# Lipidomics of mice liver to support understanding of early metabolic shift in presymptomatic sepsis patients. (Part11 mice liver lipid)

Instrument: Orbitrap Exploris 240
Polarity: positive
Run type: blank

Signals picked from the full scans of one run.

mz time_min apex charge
1323.871 16.83 7.9e4 2
849.629 16.83 7.1e4 -
585.443 16.83 7.0e4 -
682.514 16.83 5.6e4 -
864.800 16.84 1.1e5 1
624.138 16.84 9.7e4 -
832.607 16.84 9.5e4 1
674.504 16.84 7.9e4 -
777.234 16.84 6.8e4 -
1101.314 16.84 6.1e4 -
922.874 16.84 6.0e4 -
492.405 16.84 5.6e4 -
775.566 16.85 1.1e5 -
492.884 16.85 1.0e5 -
656.401 16.85 9.9e4 -
759.672 16.85 9.5e4 -
788.681 16.85 8.8e4 -
797.929 16.85 8.1e4 -
890.817 16.85 7.5e4 -
743.678 16.85 7.2e4 -
469.393 16.85 6.9e4 -
279.159 16.85 5.7e4 -
298.347 16.85 5.7e4 -
1316.295 16.86 2.8e5 1
703.709 16.86 1.9e5 1
717.725 16.86 1.5e5 -
403.353 16.86 1.1e5 -
674.672 16.86 1.0e5 -
920.864 16.86 8.4e4 -
836.621 16.86 7.6e4 -
482.856 16.86 7.4e4 -
576.535 16.86 6.6e4 -
983.711 16.86 6.5e4 -
499.815 16.86 6.3e4 -
731.739 16.86 6.3e4 -
363.310 16.86 6.1e4 -
609.881 16.86 6.0e4 -
339.345 16.86 5.7e4 -
498.452 16.86 5.6e4 -
700.595 16.87 2.6e5 -
1026.996 16.87 2.5e5 1
774.690 16.87 1.9e5 -
267.003 16.87 1.0e5 -
610.625 16.87 9.9e4 -
672.491 16.87 9.4e4 -
835.618 16.87 8.9e4 -
419.316 16.87 8.6e4 -
710.521 16.87 7.5e4 -
469.296 16.87 7.5e4 -
391.284 16.87 7.3e4 -
719.532 16.87 6.4e4 -
946.877 16.87 5.8e4 -
236.168 16.87 5.6e4 -
1021.701 16.87 5.5e4 -
274.274 16.88 1.6e5 -
780.572 16.88 7.8e4 -
665.461 16.88 7.6e4 -
956.708 16.88 6.9e4 -
784.573 16.88 6.7e4 -
643.819 16.88 6.5e4 -
560.872 16.88 6.3e4 -
818.276 16.88 6.1e4 -
1034.822 16.88 6.0e4 -
1040.632 16.89 7.7e4 -
794.583 16.89 7.1e4 -
685.204 16.89 7.0e4 -
762.561 16.91 7.9e4 -
663.166 16.91 7.4e4 -
953.581 16.91 6.2e4 -
1362.377 16.92 9.7e4 -
927.688 16.92 8.7e4 -
749.549 16.92 7.4e4 -
1360.877 16.92 6.5e4 1
791.588 16.92 6.2e4 -
391.342 16.92 5.8e4 -
565.567 16.93 5.7e4 -
565.855 16.94 5.9e4 -
803.589 16.95 1.0e5 -
808.591 16.95 7.0e4 -
719.535 16.95 7.0e4 -
801.588 16.95 5.7e4 -
953.041 16.95 5.3e4 -
878.816 16.96 2.5e5 1
873.731 16.96 1.9e5 1
904.831 16.96 1.5e5 1
960.895 16.96 9.4e4 1
704.780 16.96 7.2e4 -
883.772 16.97 1.7e5 1
934.878 16.97 1.4e5 1
909.788 16.97 1.2e5 -
899.745 16.97 7.9e4 -
934.028 16.97 6.6e4 -
735.539 16.97 6.2e4 -
327.008 16.97 5.3e4 -
785.579 16.98 5.9e4 -
1090.740 16.98 5.7e4 -
743.545 16.99 7.6e4 -
1398.387 16.99 7.3e4 -
741.546 16.99 7.0e4 -
673.494 16.99 6.8e4 -
806.594 17.01 8.0e4 -
748.213 17.01 5.8e4 -
876.531 17.01 5.4e4 -
1101.314 17.03 5.7e4 2
529.332 17.03 5.6e4 -
746.560 17.04 6.1e4 -
762.561 17.05 6.8e4 -
301.148 17.05 5.4e4 -
820.604 17.06 7.1e4 -
866.816 17.07 1.4e5 1
830.611 17.07 7.7e4 -
837.619 17.07 6.5e4 -
718.532 17.07 5.9e4 -
923.881 17.07 5.5e4 -
871.773 17.08 9.0e4 1
834.616 17.08 7.8e4 -
892.832 17.08 6.3e4 -
701.410 17.08 6.1e4 -
887.746 17.08 6.0e4 -
779.579 17.08 5.8e4 -
788.578 17.09 7.0e4 -
784.574 17.09 6.5e4 -
760.058 17.09 6.0e4 -
477.301 17.09 5.6e4 -
623.804 17.10 6.6e4 -
675.507 17.11 5.4e4 -
775.688 17.11 5.3e4 -
791.587 17.14 9.5e4 -
775.067 17.14 8.0e4 -
691.506 17.14 7.0e4 -
876.640 17.14 6.3e4 -
798.924 17.14 5.7e4 -
1072.295 17.14 5.7e4 -
557.348 17.14 5.4e4 -
535.335 17.15 7.4e4 -
1472.903 17.15 6.4e4 -
801.587 17.15 6.2e4 -
464.431 17.15 6.0e4 -
769.898 17.16 6.6e4 -
754.553 17.17 6.9e4 -
685.204 17.17 5.7e4 -
536.166 17.17 5.7e4 -
894.663 17.18 7.5e4 -
1014.750 17.18 5.8e4 -
500.321 17.18 5.4e4 -
687.507 17.19 9.4e4 -
1071.791 17.19 6.4e4 -
717.523 17.19 5.7e4 -
738.043 17.19 5.7e4 -
875.986 17.20 6.6e4 -
714.528 17.20 5.9e4 -
796.742 17.20 5.8e4 -
962.910 17.20 5.4e4 -
885.789 17.21 2.8e5 1
901.762 17.21 1.7e5 1
922.880 17.21 1.2e5 1
906.847 17.21 8.0e4 1
855.971 17.21 6.4e4 3
936.895 17.22 2.8e5 1
911.803 17.22 6.1e4 -
972.721 17.22 5.5e4 -
836.623 17.23 7.2e4 -
983.714 17.23 5.4e4 -
702.215 17.23 5.4e4 -
782.240 17.25 5.4e4 -
812.595 17.25 5.3e4 -
818.276 17.26 6.6e4 -
848.628 17.27 7.8e4 -
765.061 17.27 5.8e4 -
933.694 17.28 9.4e4 -
551.346 17.29 6.5e4 -
1043.773 17.29 6.4e4 -
894.848 17.30 1.0e5 1
950.910 17.30 9.3e4 1
769.564 17.30 9.3e4 -
692.837 17.30 5.6e4 -
777.073 17.31 5.8e4 -
665.460 17.31 5.6e4 -
934.028 17.31 5.5e4 -
748.546 17.33 1.3e5 -
796.582 17.33 8.8e4 -
477.301 17.33 6.6e4 -
899.804 17.33 5.8e4 -
329.005 17.33 5.4e4 -
837.291 17.34 8.0e4 -
728.535 17.34 6.9e4 -
695.520 17.35 6.2e4 -
309.227 17.35 5.5e4 -
760.226 17.37 9.4e4 -
726.533 17.37 8.0e4 -
914.347 17.37 5.6e4 -
837.623 17.38 6.4e4 -
604.456 17.39 7.4e4 -
762.561 17.39 7.2e4 -
1063.784 17.39 5.8e4 -
718.530 17.40 7.0e4 -
491.309 17.40 6.5e4 -
601.472 17.40 5.4e4 -
818.594 17.41 8.8e4 -
817.943 17.41 7.6e4 -
